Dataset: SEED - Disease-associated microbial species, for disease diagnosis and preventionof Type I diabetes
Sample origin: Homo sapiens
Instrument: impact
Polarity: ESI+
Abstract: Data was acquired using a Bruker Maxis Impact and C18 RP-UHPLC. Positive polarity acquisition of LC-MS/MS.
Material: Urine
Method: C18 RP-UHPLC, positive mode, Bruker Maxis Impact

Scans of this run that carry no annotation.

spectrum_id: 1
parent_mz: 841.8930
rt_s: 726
peaks:
  158.961: 8
  226.948: 69
  227.951: 3
  294.935: 9
  362.920: 22
  430.906: 21
  431.904: 3
  498.891: 3
  818.208: 9
  818.547: 9
  824.529: 3
  838.781: 3
  839.549: 4
  841.896: 100

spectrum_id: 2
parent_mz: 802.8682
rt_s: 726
peaks:
  90.975: 7
  158.962: 9
  226.947: 27
  265.958: 7
  783.525: 23
  783.861: 32
  784.008: 5
  784.191: 35
  784.524: 15
  791.748: 5
  799.188: 9
  799.531: 8
  799.745: 5
  802.869: 100

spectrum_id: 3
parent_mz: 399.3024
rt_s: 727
peaks:
  129.985: 9
  379.310: 4
  399.304: 100

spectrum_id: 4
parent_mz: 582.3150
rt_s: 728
peaks:
  90.976: 21
  107.967: 5
  158.964: 23
  226.950: 34
  240.916: 6
  243.937: 15
  267.157: 4
  308.907: 5
  330.885: 9
  398.874: 4
  557.308: 4
  557.636: 8
  580.653: 6
  582.315: 100

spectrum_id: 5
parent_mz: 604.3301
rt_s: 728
peaks:
  129.987: 6
  158.964: 10
  226.950: 12
  265.960: 6
  473.308: 5
  557.294: 7
  581.310: 10
  581.649: 7
  600.981: 5
  601.323: 8
  601.658: 7
  602.006: 6
  602.592: 35
  604.328: 100

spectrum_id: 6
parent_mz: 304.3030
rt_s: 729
peaks:
  80.051: 11
  91.057: 4
  212.239: 6
  304.304: 100

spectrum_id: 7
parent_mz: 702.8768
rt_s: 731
peaks:
  158.969: 22
  226.958: 100
  660.589: 24
  660.788: 42
  660.987: 30
  678.398: 39
  678.599: 38
  678.800: 24
  679.399: 24
  687.005: 38
  687.204: 68
  687.406: 65
  687.606: 51
  687.806: 23

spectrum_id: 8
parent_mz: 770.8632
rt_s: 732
peaks:
  158.968: 15
  226.957: 100
  227.964: 5
  294.945: 8
  362.934: 22
  430.923: 12
  731.231: 7
  731.430: 4
  731.633: 4
  740.028: 6
  740.440: 7
  757.648: 6
  757.856: 7

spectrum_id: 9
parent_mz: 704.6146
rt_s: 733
peaks:
  90.980: 8
  133.090: 5
  158.968: 22
  226.957: 100
  288.929: 5
  362.933: 11
  430.923: 6
  657.380: 6
  660.787: 6
  678.398: 8
  678.600: 6
  678.798: 8
  679.209: 5
  687.807: 7

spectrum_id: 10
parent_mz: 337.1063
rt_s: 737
peaks:
  84.960: 24
  158.929: 32
  176.938: 38
  186.924: 13
  194.949: 15
  204.935: 24
  214.921: 52
  222.944: 21
  224.948: 7
  232.931: 51
  250.940: 100
  268.952: 9
  335.183: 11
  337.106: 69

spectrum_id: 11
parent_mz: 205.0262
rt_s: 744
peaks:
  84.960: 100
  98.987: 43
  102.971: 18
  105.033: 15
  116.972: 8
  116.997: 27
  132.970: 14
  135.009: 37
  144.993: 30
  150.982: 16
  156.975: 13
  163.003: 40
  174.986: 25
  181.013: 8

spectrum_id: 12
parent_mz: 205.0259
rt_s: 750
peaks:
  84.961: 100
  98.986: 35
  102.972: 23
  105.037: 13
  116.997: 26
  135.010: 18
  144.993: 13
  150.985: 11
  153.021: 10
  156.975: 14
  163.004: 17
  174.985: 49
  181.016: 10
  184.972: 10
